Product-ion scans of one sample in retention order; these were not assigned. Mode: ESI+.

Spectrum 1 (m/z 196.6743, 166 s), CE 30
'67.0545' '45', '81.0700' '74', '84.0445' '100', '95.0857' '96', '136.0760' '52'

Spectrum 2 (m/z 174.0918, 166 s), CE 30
'174.0555' '1', '174.0918' '100', '174.1272' '1'

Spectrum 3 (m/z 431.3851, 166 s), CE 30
'67.0547' '97', '72.8953' '58', '81.0699' '81', '83.0856' '62', '93.0701' '67'
'95.0858' '100', '131.1229' '65', '238.9279' '56', '246.0003' '71', '352.0574' '64'
'380.3591' '67'

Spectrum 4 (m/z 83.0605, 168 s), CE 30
'56.0499' '2', '83.0605' '100'

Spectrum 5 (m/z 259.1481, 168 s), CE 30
'86.0965' '11', '125.1264' '11', '132.9864' '11', '214.1083' '100'

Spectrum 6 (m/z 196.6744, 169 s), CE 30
'67.0545' '41', '81.0700' '67', '84.0445' '100', '95.0858' '85'

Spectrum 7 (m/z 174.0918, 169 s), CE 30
'174.0918' '100', '174.1268' '4', '174.1857' '2'

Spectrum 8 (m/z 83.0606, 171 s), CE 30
'56.0499' '2', '83.0605' '100'

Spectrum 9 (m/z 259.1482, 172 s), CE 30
'54.0590' '9', '86.0966' '34', '120.0810' '11', '214.1083' '100'

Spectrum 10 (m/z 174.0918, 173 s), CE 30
'146.8604' '1', '174.0918' '100'

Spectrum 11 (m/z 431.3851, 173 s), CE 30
'67.0546' '58', '81.0703' '89', '83.0856' '75', '95.0857' '100', '97.1016' '52'
'173.1331' '71', '175.1482' '72', '180.2271' '54', '244.8123' '47', '261.7571' '45'
'263.0976' '43', '281.1208' '49', '304.1793' '58', '426.7565' '55'

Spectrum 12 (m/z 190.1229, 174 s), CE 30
'112.0252' '1', '190.1231' '100'

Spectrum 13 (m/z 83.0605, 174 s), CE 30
'56.0498' '2', '83.0605' '100'

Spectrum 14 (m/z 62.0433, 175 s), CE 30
'62.0371' '61', '62.0432' '100'

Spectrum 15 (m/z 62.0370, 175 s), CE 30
'62.0371' '61', '62.0432' '100'

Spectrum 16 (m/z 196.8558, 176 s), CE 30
'81.0700' '30', '84.0445' '100', '86.0967' '83', '129.0662' '35'

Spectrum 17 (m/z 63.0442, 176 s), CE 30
'55.7989' '1', '57.1614' '1', '63.0442' '100'

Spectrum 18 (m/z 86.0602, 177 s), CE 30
'69.0700' '3', '86.0602' '100'

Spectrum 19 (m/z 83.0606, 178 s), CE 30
'56.0499' '2', '83.0605' '100'

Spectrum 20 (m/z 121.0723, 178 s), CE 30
'61.0397' '100'

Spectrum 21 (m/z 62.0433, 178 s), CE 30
'62.0371' '72', '62.0432' '100'

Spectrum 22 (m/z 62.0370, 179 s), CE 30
'62.0371' '75', '62.0432' '100'

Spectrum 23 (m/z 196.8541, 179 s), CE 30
'84.0447' '100', '86.0966' '55'

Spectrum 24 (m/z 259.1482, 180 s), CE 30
'53.0268' '12', '60.7061' '9', '214.1083' '100'

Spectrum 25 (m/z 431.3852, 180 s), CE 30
'51.9070' '39', '54.0820' '44', '81.0702' '74', '95.0857' '85', '107.0861' '48'
'151.1493' '50', '173.1329' '45', '197.8483' '100', '292.8484' '46', '304.1769' '56'
'408.3513' '43'

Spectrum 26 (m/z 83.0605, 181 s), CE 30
'56.0499' '2', '83.0605' '100'

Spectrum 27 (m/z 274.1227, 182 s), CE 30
'61.0400' '100', '141.0007' '11', '158.0279' '24', '214.0898' '30'

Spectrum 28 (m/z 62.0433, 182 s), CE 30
'62.0371' '69', '62.0432' '100'

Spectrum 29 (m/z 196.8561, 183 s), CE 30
'84.0448' '100'

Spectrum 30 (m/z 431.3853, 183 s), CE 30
'52.0187' '46', '67.0546' '48', '68.8845' '45', '79.9679' '48', '81.0699' '74'
'95.0853' '100', '107.0859' '66', '109.1011' '63', '165.0952' '47', '175.1487' '67'
'199.9522' '92', '225.9549' '45', '228.1966' '57', '408.4051' '49', '426.0695' '49'

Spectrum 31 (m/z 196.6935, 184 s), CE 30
'67.0545' '39', '81.0701' '68', '84.0445' '100', '95.0858' '76'

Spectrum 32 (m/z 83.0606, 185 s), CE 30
'56.0499' '2', '83.0605' '100'

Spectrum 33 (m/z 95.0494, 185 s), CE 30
'67.0546' '21', '95.0496' '100'

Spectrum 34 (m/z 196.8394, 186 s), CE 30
'84.0443' '100', '95.0857' '88'

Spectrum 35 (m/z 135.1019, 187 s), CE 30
'60.9199' '23', '73.0648' '29', '100.0334' '20', '135.1003' '100'

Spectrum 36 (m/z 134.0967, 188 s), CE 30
'53.2654' '2', '67.2817' '2', '134.0967' '100'

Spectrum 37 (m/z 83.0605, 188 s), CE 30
'56.0499' '2', '83.0605' '100'

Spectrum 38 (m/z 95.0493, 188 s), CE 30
'67.0543' '18', '95.0494' '100'

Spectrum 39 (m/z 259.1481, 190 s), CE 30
'55.3339' '70', '63.3320' '80', '67.3903' '70', '76.3639' '61', '121.5620' '68'
'122.4229' '74', '125.7007' '69', '156.8861' '66', '201.5917' '99', '227.1564' '100'
'259.1495' '98'

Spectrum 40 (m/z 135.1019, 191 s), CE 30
'62.1758' '24', '71.5322' '26', '73.0650' '49', '135.1003' '100'

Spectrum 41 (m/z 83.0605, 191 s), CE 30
'56.0499' '2', '83.0605' '100'

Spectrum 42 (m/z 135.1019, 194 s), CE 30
'55.8613' '58', '62.2252' '72', '62.6872' '71', '85.6343' '58', '109.6100' '63'
'130.3308' '79', '135.0999' '100'

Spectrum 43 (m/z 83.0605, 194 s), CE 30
'56.0498' '2', '83.0605' '100'

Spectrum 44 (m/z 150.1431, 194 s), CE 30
'60.0811' '8', '91.0694' '100', '150.1430' '25'

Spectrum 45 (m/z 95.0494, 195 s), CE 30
'67.0544' '40', '95.0494' '100'

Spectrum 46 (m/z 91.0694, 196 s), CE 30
'61.9548' '3', '82.9736' '3', '91.0693' '100'

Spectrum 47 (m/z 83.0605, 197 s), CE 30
'56.0499' '2', '83.0605' '100'

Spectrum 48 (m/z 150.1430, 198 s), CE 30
'60.0811' '9', '91.0693' '100', '150.1430' '27'

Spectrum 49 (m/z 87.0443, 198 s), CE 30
'61.2271' '5', '87.0444' '100'

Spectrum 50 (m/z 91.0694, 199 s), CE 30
'91.0694' '100', '91.0905' '1'

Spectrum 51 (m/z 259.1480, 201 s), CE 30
'111.0551' '79', '188.8591' '75', '202.0254' '79', '214.1084' '100', '259.1482' '90'

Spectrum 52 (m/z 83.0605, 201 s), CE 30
'56.0499' '2', '83.0605' '100'

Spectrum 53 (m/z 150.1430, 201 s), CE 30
'60.0811' '8', '91.0693' '100', '150.1430' '28'

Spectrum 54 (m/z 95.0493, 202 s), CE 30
'67.0546' '14', '95.0495' '100'

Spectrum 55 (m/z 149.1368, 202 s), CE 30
'76.1010' '9', '90.0630' '100', '91.0695' '22', '100.1346' '9'

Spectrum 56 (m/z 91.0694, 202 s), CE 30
'63.0241' '1', '91.0693' '100'

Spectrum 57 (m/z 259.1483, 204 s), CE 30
'139.0556' '61', '202.0374' '100', '244.0624' '64', '259.1456' '85'

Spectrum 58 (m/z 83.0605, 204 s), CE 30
'56.0499' '2', '83.0605' '100'

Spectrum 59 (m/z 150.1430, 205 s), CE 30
'60.0811' '9', '91.0694' '100', '150.1430' '28'

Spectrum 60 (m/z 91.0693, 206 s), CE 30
'91.0544' '26', '91.0693' '100'

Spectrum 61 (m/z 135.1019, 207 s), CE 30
'73.0652' '100', '76.9533' '52', '107.0859' '57', '121.8449' '47'

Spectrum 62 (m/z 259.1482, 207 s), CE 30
'72.0874' '52', '86.0966' '100', '165.0276' '56', '255.9508' '54'

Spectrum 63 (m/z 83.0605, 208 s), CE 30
'56.0499' '2', '83.0605' '100'

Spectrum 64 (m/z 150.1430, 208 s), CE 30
'60.0811' '8', '91.0694' '100', '150.1430' '28'

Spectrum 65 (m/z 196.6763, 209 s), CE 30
'81.0700' '87', '84.0445' '100', '95.0856' '93'

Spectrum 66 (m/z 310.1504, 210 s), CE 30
'57.0700' '100', '60.0767' '77', '95.9374' '84', '97.1016' '87', '102.8593' '76'

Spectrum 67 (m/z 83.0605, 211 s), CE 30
'56.0498' '2', '83.0605' '100'

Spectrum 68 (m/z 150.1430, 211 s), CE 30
'60.0811' '9', '91.0694' '100', '150.1431' '27'

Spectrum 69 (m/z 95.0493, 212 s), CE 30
'67.0543' '61', '95.0493' '100'

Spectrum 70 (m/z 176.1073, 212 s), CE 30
'82.9476' '1', '137.8199' '1', '176.1075' '100'

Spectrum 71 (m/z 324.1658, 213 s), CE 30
'61.7962' '100', '63.1704' '77', '68.3923' '84', '69.1209' '71', '74.0615' '86'
'110.9744' '82', '122.7172' '75', '144.3136' '83', '244.0979' '90', '253.5865' '93'

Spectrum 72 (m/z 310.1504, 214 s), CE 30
'81.0704' '77', '111.1165' '100', '114.0901' '73', '304.9475' '83'

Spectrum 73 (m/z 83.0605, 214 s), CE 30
'56.0498' '2', '83.0605' '100'

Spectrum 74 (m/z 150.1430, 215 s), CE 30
'60.0811' '9', '91.0694' '100', '150.1430' '24'

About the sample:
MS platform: Thermo Q Exactive Plus Orbitrap
Run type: pooled QC
Method: HILIC, positive mode
Sample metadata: material: Jejunum
Study: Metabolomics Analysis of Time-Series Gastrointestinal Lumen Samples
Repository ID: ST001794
